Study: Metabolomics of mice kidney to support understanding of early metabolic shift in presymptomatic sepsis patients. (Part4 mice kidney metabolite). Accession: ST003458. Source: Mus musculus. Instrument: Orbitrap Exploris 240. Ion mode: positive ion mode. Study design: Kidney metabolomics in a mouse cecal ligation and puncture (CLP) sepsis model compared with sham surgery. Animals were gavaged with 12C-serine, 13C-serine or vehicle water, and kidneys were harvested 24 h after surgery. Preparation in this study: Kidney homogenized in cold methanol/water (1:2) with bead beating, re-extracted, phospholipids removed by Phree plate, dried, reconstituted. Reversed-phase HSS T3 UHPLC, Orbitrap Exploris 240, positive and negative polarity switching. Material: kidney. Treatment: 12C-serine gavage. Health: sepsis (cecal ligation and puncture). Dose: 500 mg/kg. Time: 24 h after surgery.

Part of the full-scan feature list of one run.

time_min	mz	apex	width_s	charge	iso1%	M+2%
6.27	239.137	1.4e6	3	-	-	-
6.27	540.315	8.6e5	3	-	-	-
6.27	282.142	7.1e5	3	-	-	-
6.27	692.741	5.3e5	3	3	104	-
6.27	530.294	4.5e5	4	-	-	-
6.27	579.324	4.5e5	3	-	-	-
6.27	157.134	4.2e5	3	-	-	-
6.27	260.161	4.1e5	3	-	-	-
6.27	592.348	4.1e5	3	-	-	-
6.27	425.246	3.9e5	3	-	-	-
6.27	460.313	3.8e5	5	-	-	-
6.27	484.759	3.5e5	3	-	-	-
6.27	607.273	2.9e5	3	-	-	-
6.27	454.570	2.7e5	3	-	-	-
6.27	312.132	2.6e5	3	-	-	-
6.28	761.905	1.1e6	3	2	83	-
6.28	492.780	7.0e5	3	-	-	-
6.28	209.138	4.2e5	3	-	-	-
6.28	485.640	4.1e5	3	-	-	-
6.28	581.338	3.2e5	6	-	-	-
6.29	483.620	1.7e6	3	3	71	-
6.29	320.164	1.2e6	3	-	-	-
6.29	634.342	1.1e6	3	2	57	-
6.29	359.229	1.0e6	3	-	-	-
6.29	581.988	8.7e5	3	3	97	-
6.29	297.143	8.1e5	4	-	-	-
6.29	423.230	6.3e5	3	-	-	-
6.29	451.267	6.0e5	3	-	-	-
6.29	329.218	5.1e5	3	-	-	-
6.29	356.224	4.8e5	3	-	-	-
6.29	357.213	3.2e5	7	-	-	-
6.29	513.340	3.2e5	3	-	-	-
6.29	450.272	3.0e5	3	-	-	-
6.29	381.211	2.8e5	3	-	-	-
6.30	606.323	1.4e6	3	2	66	-
6.30	293.150	1.1e6	3	-	-	-
6.30	304.187	9.5e5	3	-	-	-
6.30	570.804	6.9e5	3	-	-	-
6.30	532.293	6.8e5	3	3	83	-
6.30	316.187	6.7e5	3	-	-	-
6.30	683.366	6.1e5	3	2	59	-
6.30	463.775	5.9e5	3	-	-	-
6.30	482.774	5.3e5	3	-	-	-
6.30	659.374	4.9e5	3	1	30	-
6.30	227.175	4.5e5	5	-	-	-
6.30	370.743	4.3e5	3	-	-	-
6.30	725.429	4.1e5	3	-	-	-
6.30	641.646	3.1e5	3	-	-	-
6.30	215.139	3.0e5	5	-	-	-
6.31	648.682	1.6e6	3	3	80	-
6.31	441.788	1.5e6	3	2	49	-
6.31	539.302	1.3e6	3	3	99	-
6.31	509.298	1.0e6	3	2	50	-
6.31	492.318	8.8e5	3	-	-	-
6.31	358.207	6.5e5	3	-	-	-
6.31	759.399	4.3e5	3	-	-	-
6.31	495.756	3.9e5	3	-	-	-
6.31	808.951	3.9e5	3	2	50	-
6.31	630.008	3.5e5	3	-	-	-
6.31	386.757	3.5e5	3	-	-	-
6.31	688.364	3.5e5	3	-	-	-
6.31	505.322	3.4e5	5	-	-	-
6.31	345.213	3.1e5	5	-	-	-
6.31	346.714	3.0e5	3	-	-	-
6.31	294.861	2.6e5	6	-	-	-
6.32	500.356	1.8e6	3	1	22	-
6.32	213.160	1.6e6	3	-	-	-
6.32	324.190	1.6e6	3	-	-	-
6.32	554.312	1.4e6	3	3	116	-
6.32	687.033	1.2e6	3	3	86	-
6.32	532.371	1.2e6	3	-	-	-
6.32	300.192	1.2e6	5	1	17	-
6.32	330.143	1.2e6	3	-	-	-
6.32	505.620	8.5e5	3	3	85	-
6.32	132.102	7.8e5	3	-	-	-
6.32	757.927	6.6e5	3	-	-	-
6.32	185.165	6.1e5	3	-	-	-
6.32	269.126	5.1e5	3	-	-	-
6.32	531.314	4.9e5	3	-	-	-
6.32	409.208	4.7e5	3	-	-	-
6.32	558.094	4.6e5	4	-	-	-
6.32	250.681	4.5e5	3	-	-	-
6.32	610.347	4.5e5	2	-	-	-
6.32	831.467	4.4e5	3	-	-	-
6.32	389.238	4.3e5	4	-	-	-
6.32	338.171	4.2e5	3	-	-	-
6.32	624.344	3.4e5	3	3	88	-
6.32	557.844	3.1e5	3	2	65	-
6.32	104.071	2.9e5	4	-	-	-
6.32	444.318	2.5e5	5	-	-	-
6.33	673.039	1.3e6	3	3	100	-
6.33	239.137	1.0e6	3	-	-	-
6.33	612.845	9.3e5	3	-	-	-
6.33	359.265	7.6e5	4	-	-	-
6.33	264.181	7.3e5	3	-	-	-
6.33	289.116	6.8e5	3	-	-	-
6.33	642.315	5.4e5	3	-	-	-
6.33	606.790	4.9e5	3	-	-	-
6.33	538.324	4.6e5	3	-	-	-
6.33	488.789	4.1e5	3	-	-	-
6.33	596.789	4.0e5	3	-	-	-
6.33	602.992	3.9e5	2	-	-	-
6.33	547.300	3.6e5	3	-	-	-
6.33	322.175	3.0e5	5	-	-	-
6.34	593.780	1.0e6	3	-	-	-
6.34	353.722	9.8e5	3	-	-	-
6.34	898.431	7.2e5	3	-	-	-
6.34	671.383	6.2e5	3	-	-	-
6.34	336.195	5.5e5	3	-	-	-
6.34	387.272	5.1e5	4	-	-	-
6.34	898.832	5.1e5	3	-	-	-
6.34	412.159	4.5e5	3	-	-	-
6.34	750.882	4.1e5	3	2	93	-
6.34	839.455	3.8e5	3	-	-	-
6.34	397.245	3.1e5	6	-	-	-
6.34	183.102	3.1e5	5	-	-	-
6.34	838.785	2.5e5	4	-	-	-
6.36	130.159	1.9e6	3	-	-	-
6.36	292.129	1.4e6	3	-	-	-
6.36	459.941	8.0e5	3	3	133	-
6.36	372.214	7.3e5	3	-	-	-
6.36	332.218	6.7e5	3	-	-	-
6.36	354.200	4.8e5	3	-	-	-
6.36	458.309	4.3e5	3	-	-	-
6.36	330.202	3.0e5	5	-	-	-
6.36	199.144	3.0e5	3	-	-	-
6.36	417.217	2.9e5	3	-	-	-
6.36	418.265	2.7e5	3	-	-	-
6.36	172.133	2.6e5	3	-	-	-
6.36	731.397	2.4e5	7	-	-	-
6.37	573.814	1.7e6	3	2	62	-
6.37	327.201	1.5e6	3	-	-	-
6.37	726.894	1.2e6	3	2	70	-
6.37	836.117	1.1e6	2	3	92	-
6.37	452.255	1.1e6	3	2	50	-
6.37	613.699	9.4e5	3	-	-	-
6.37	590.333	9.1e5	3	3	97	-
6.37	620.375	8.9e5	3	-	-	-
6.37	503.325	6.6e5	3	-	-	-
6.37	467.734	6.1e5	3	2	50	-
6.37	393.213	6.1e5	3	-	-	-
6.37	855.218	6.1e5	3	-	-	-
6.37	435.264	6.0e5	3	-	-	-
6.37	187.108	6.0e5	3	-	-	-
6.37	695.421	5.9e5	2	-	-	-
6.37	407.767	5.9e5	3	-	-	-
6.37	401.240	5.6e5	3	-	-	-
6.37	807.414	5.3e5	3	-	-	-
6.37	489.948	5.2e5	3	3	99	-
6.37	614.034	4.9e5	2	-	-	-
6.37	460.526	4.8e5	3	-	-	-
6.37	395.727	4.4e5	2	2	56	-
6.37	562.292	4.3e5	3	-	-	-
6.37	436.237	3.9e5	3	-	-	-
6.37	643.681	3.8e5	2	-	-	-
6.37	492.291	3.6e5	3	-	-	-
6.37	821.444	3.5e5	4	-	-	-
6.37	855.617	3.4e5	3	-	-	-
6.37	592.315	3.2e5	4	-	-	-
6.37	473.203	3.1e5	3	-	-	-
6.37	502.274	3.0e5	3	-	-	-
6.37	653.353	2.9e5	3	3	114	-
6.37	547.965	2.9e5	3	3	100	-
6.37	415.196	2.8e5	3	-	-	-
6.37	737.885	2.5e5	3	2	81	-
6.37	423.223	2.5e5	5	-	-	-
6.38	691.353	1.8e6	3	-	-	-
6.38	261.127	1.5e6	3	-	-	-
6.38	287.137	1.3e6	3	-	-	-
6.38	373.245	1.1e6	3	-	-	-
6.38	617.389	1.1e6	3	-	-	-
6.38	319.140	9.9e5	3	-	-	-
6.38	617.137	9.6e5	3	2	93	-
6.38	447.270	7.1e5	3	2	58	-
6.38	424.482	6.3e5	3	-	-	-
6.38	782.934	6.2e5	3	2	59	-
6.38	262.119	5.9e5	3	-	-	-
6.38	855.419	5.4e5	3	-	-	-
6.38	424.231	5.4e5	3	-	-	-
6.38	395.227	5.2e5	3	-	-	-
6.38	822.847	4.4e5	3	-	-	-
6.38	656.051	4.2e5	3	3	89	-
6.38	261.144	3.9e5	3	-	-	-
6.38	595.339	3.9e5	3	-	-	-
6.38	492.541	3.7e5	3	-	-	-
6.38	707.895	3.3e5	3	2	90	-
6.38	645.099	3.1e5	3	-	-	-
6.38	443.263	3.0e5	3	-	-	-
6.38	659.608	3.0e5	4	-	-	-
6.38	375.224	2.8e5	5	-	-	-
6.38	583.834	2.8e5	3	2	92	-
6.38	389.559	2.5e5	3	-	-	-
6.39	329.150	2.0e6	3	-	-	-
6.39	333.156	1.3e6	3	-	-	-
6.39	272.186	1.2e6	3	-	-	-
6.39	387.224	8.2e5	3	-	-	-
6.39	507.267	7.8e5	3	-	-	-
6.39	628.358	5.3e5	3	3	162	-
6.39	482.741	5.1e5	3	2	45	-
6.39	253.164	4.3e5	3	-	-	-
6.39	393.747	4.1e5	3	-	-	-
6.39	645.350	3.8e5	3	-	-	-
6.39	691.706	2.5e5	5	-	-	-
6.39	357.213	2.4e5	3	-	-	-
6.40	379.222	2.0e6	2	2	43	-
6.40	576.827	1.5e6	3	2	62	-
6.40	318.203	5.7e5	5	-	-	-
6.40	486.779	5.6e5	3	-	-	-
6.40	421.281	4.0e5	5	-	-	-
6.40	533.280	3.2e5	3	-	-	-
6.40	501.304	3.2e5	3	-	-	-
6.40	737.048	3.2e5	3	-	-	-
6.40	779.420	3.0e5	4	-	-	-
6.40	484.723	2.6e5	3	-	-	-
6.40	437.240	2.6e5	3	-	-	-
6.40	442.764	2.5e5	3	-	-	-
6.40	449.288	2.4e5	3	-	-	-
6.41	620.892	1.6e6	3	-	-	-
6.41	620.641	9.6e5	3	2	105	-
6.41	384.887	9.2e5	3	3	58	-
6.41	621.289	7.0e5	3	-	-	-
6.41	756.082	5.6e5	3	3	93	-
6.41	827.520	4.2e5	3	3	83	-
6.41	450.293	4.0e5	3	-	-	-
6.41	567.816	4.0e5	3	-	-	-
6.41	627.319	3.8e5	3	3	104	-
6.41	675.027	3.3e5	3	3	89	-
6.41	295.129	3.0e5	3	-	-	-
6.41	567.314	3.0e5	3	-	-	-
6.42	579.293	2.0e6	3	2	58	-
6.42	485.810	7.2e5	3	-	-	-
6.42	701.420	4.9e5	2	-	-	-
6.42	513.279	3.6e5	3	-	-	-
6.42	328.127	2.8e5	3	-	-	-
6.44	410.258	8.6e5	3	-	-	-
6.44	402.233	7.0e5	3	-	-	-
6.44	464.287	6.3e5	3	-	-	-
6.44	407.229	5.9e5	3	-	-	-
6.44	703.129	5.3e5	2	-	-	-
6.44	703.378	4.4e5	3	-	-	-
6.44	487.780	4.3e5	4	-	-	-
6.44	429.258	4.1e5	3	-	-	-
6.44	771.462	3.9e5	3	-	-	-
6.44	524.932	3.5e5	3	-	-	-
6.44	691.863	2.8e5	3	-	-	-
6.44	403.254	2.5e5	4	-	-	-
6.44	805.977	2.5e5	4	-	-	-
6.45	213.160	1.4e6	5	1	18	-
6.45	346.216	1.3e6	3	-	-	-
6.45	780.948	1.0e6	3	2	87	-
6.45	613.331	8.7e5	3	2	61	-
6.45	701.912	8.3e5	3	2	96	-
6.45	180.065	7.4e5	3	-	-	-
6.45	474.511	7.2e5	3	-	-	-
6.45	474.260	6.4e5	3	-	-	-
6.45	317.147	5.5e5	3	-	-	-
6.45	742.422	5.3e5	3	-	-	-
6.45	529.335	5.2e5	3	-	-	-
6.45	609.333	4.3e5	3	-	-	-
6.45	514.811	4.1e5	3	-	-	-
6.45	619.865	4.0e5	3	-	-	-
6.45	417.267	3.5e5	3	-	-	-
6.45	393.250	3.4e5	4	-	-	-
6.45	598.801	3.4e5	3	-	-	-
6.45	347.172	3.3e5	4	-	-	-
6.45	684.040	3.1e5	3	3	99	-
6.45	654.367	2.7e5	3	-	-	-
6.46	272.089	1.7e6	3	-	-	-
6.46	512.300	1.5e6	3	3	98	-
6.46	423.760	1.3e6	3	-	-	-
6.46	423.509	1.1e6	3	-	-	-
6.46	767.947	8.8e5	3	2	89	-
6.46	528.291	7.2e5	3	-	-	-
6.46	202.180	6.5e5	3	-	-	-
6.46	775.216	6.2e5	3	-	-	-
6.46	645.713	6.1e5	3	-	-	-
6.46	724.380	6.0e5	2	-	-	-
6.46	756.947	5.3e5	3	-	-	-
6.46	550.309	5.3e5	3	-	-	-
6.46	557.323	5.2e5	4	-	-	-
6.46	198.112	4.9e5	3	-	-	-
6.46	502.250	4.7e5	3	-	-	-
6.46	774.966	4.6e5	3	-	-	-
6.46	515.282	4.6e5	5	-	-	-
6.46	184.097	4.5e5	3	-	-	-
6.46	531.806	4.4e5	2	-	-	-
6.46	387.713	4.1e5	3	-	-	-
6.46	797.744	3.4e5	3	-	-	-
6.46	728.363	3.3e5	3	-	-	-
6.46	602.341	3.2e5	3	-	-	-
6.46	846.513	3.1e5	3	-	-	-
6.47	687.377	1.3e6	3	2	89	-
6.47	458.587	9.1e5	3	3	70	-
6.47	316.223	8.4e5	3	-	-	-
6.47	334.140	8.3e5	3	-	-	-
6.47	678.358	7.9e5	2	-	-	-
6.47	744.893	7.0e5	3	2	70	-
6.47	664.302	6.1e5	4	2	82	-
6.47	583.377	5.6e5	5	2	60	-
6.47	677.860	5.4e5	3	-	-	-
6.47	706.386	4.8e5	3	2	63	-
6.47	804.828	4.5e5	3	3	93	-
6.47	559.330	4.3e5	3	1	50	-
6.47	740.431	3.9e5	3	-	-	-
6.48	784.084	1.6e6	3	3	129	-
6.48	86.096	1.5e6	3	-	-	-
6.48	450.761	1.4e6	3	2	42	-
6.48	588.565	1.2e6	3	-	-	-
6.48	588.314	8.8e5	3	2	72	-
6.48	371.228	7.5e5	3	-	-	-
6.48	479.319	7.3e5	4	-	-	-
6.48	536.306	7.1e5	3	-	-	-
6.48	474.292	6.9e5	4	-	-	-
6.48	463.824	5.8e5	3	-	-	-
6.48	359.229	5.8e5	3	-	-	-
6.48	695.868	5.0e5	2	-	-	-
6.48	587.845	4.6e5	2	-	-	-
6.48	618.346	4.0e5	3	2	80	-
6.48	384.722	3.6e5	3	-	-	-
6.48	472.325	2.9e5	4	-	-	-
6.48	620.354	2.6e5	4	-	-	-
6.49	267.168	1.7e6	3	-	-	-
6.49	573.817	1.6e6	3	2	55	-
6.49	298.116	1.3e6	3	1	15	-
6.49	259.108	1.3e6	3	-	-	-
6.49	649.869	7.2e5	3	2	51	-
6.49	117.070	6.0e5	4	-	-	-
6.49	616.000	4.3e5	3	3	149	-
6.49	205.084	3.9e5	2	-	-	-
6.49	430.266	3.6e5	6	-	-	-
6.49	842.091	3.3e5	3	-	-	-
6.49	575.807	3.1e5	4	-	-	-
6.50	308.161	1.4e6	3	-	-	-
6.50	285.124	1.2e6	3	-	-	-
6.50	330.143	1.0e6	3	-	-	-
6.50	839.004	9.4e5	3	2	89	-
6.50	625.844	7.7e5	4	2	56	-
6.50	420.757	6.1e5	3	-	-	-
6.50	470.298	5.3e5	3	-	-	-
6.50	316.128	4.8e5	4	-	-	-
6.50	417.565	3.6e5	3	3	71	-
6.51	569.377	1.8e6	3	1	33	-
6.51	317.147	9.6e5	3	-	-	-
6.51	373.281	9.4e5	3	-	-	-
6.51	781.150	5.7e5	3	3	165	-
6.51	543.812	5.4e5	3	2	58	-
6.51	822.775	5.1e5	3	3	97	-
6.51	417.217	4.8e5	3	-	-	-
6.51	683.854	4.6e5	3	2	86	-
6.51	726.765	4.2e5	4	3	79	-
6.51	809.428	3.1e5	4	-	-	-
6.51	489.310	2.9e5	5	-	-	-
6.51	694.379	2.5e5	5	-	-	-
6.52	529.303	1.6e6	3	-	-	-
6.52	260.161	1.6e6	3	-	-	-
6.52	401.287	1.3e6	3	-	-	-
6.52	533.349	1.3e6	3	2	60	-
6.52	309.145	1.0e6	3	-	-	-
6.52	72.081	9.5e5	5	-	-	-
6.52	409.242	7.9e5	5	1	21	-
6.52	424.753	6.8e5	3	-	-	-
6.52	130.086	6.4e5	3	-	-	-
6.52	584.310	5.5e5	3	2	74	-
6.52	320.124	5.1e5	3	-	-	-
6.52	789.937	4.2e5	3	-	-	-
6.52	694.881	4.2e5	5	-	-	-
6.52	782.150	3.9e5	3	-	-	-
6.52	414.248	3.8e5	3	-	-	-
6.52	626.812	3.2e5	4	-	-	-
6.52	718.412	3.1e5	3	-	-	-
6.52	798.946	2.7e5	3	-	-	-
6.52	789.421	2.6e5	3	-	-	-
6.53	526.961	1.2e6	3	3	101	-
6.53	484.276	1.2e6	3	3	66	-
6.53	288.192	1.1e6	3	-	-	-
6.53	166.086	1.1e6	3	-	-	-
6.53	670.425	1.0e6	3	-	-	-
6.53	636.358	8.5e5	3	3	102	-
6.53	335.716	8.2e5	3	-	-	-
6.53	725.910	7.5e5	3	2	74	-
6.53	745.927	6.4e5	3	2	81	-
6.53	497.620	6.4e5	3	3	87	-
6.53	603.000	6.3e5	3	3	123	-
6.53	446.260	6.1e5	4	-	-	-
6.53	673.357	6.0e5	3	2	60	-
6.53	587.347	5.8e5	6	3	116	-
6.53	586.299	5.7e5	3	-	-	-
6.53	316.212	5.6e5	3	-	-	-
6.53	185.128	5.4e5	3	-	-	-
6.53	174.149	4.7e5	3	-	-	-
6.53	382.245	4.7e5	3	-	-	-
6.53	328.708	4.5e5	3	-	-	-
6.53	606.357	4.1e5	3	-	-	-
6.53	310.174	3.7e5	3	-	-	-
6.53	612.339	3.4e5	3	-	-	-
6.53	666.392	3.3e5	3	-	-	-
6.53	638.877	3.1e5	3	-	-	-
6.53	505.294	2.9e5	4	-	-	-
6.53	579.981	2.7e5	3	-	-	-
6.53	477.769	2.5e5	3	-	-	-
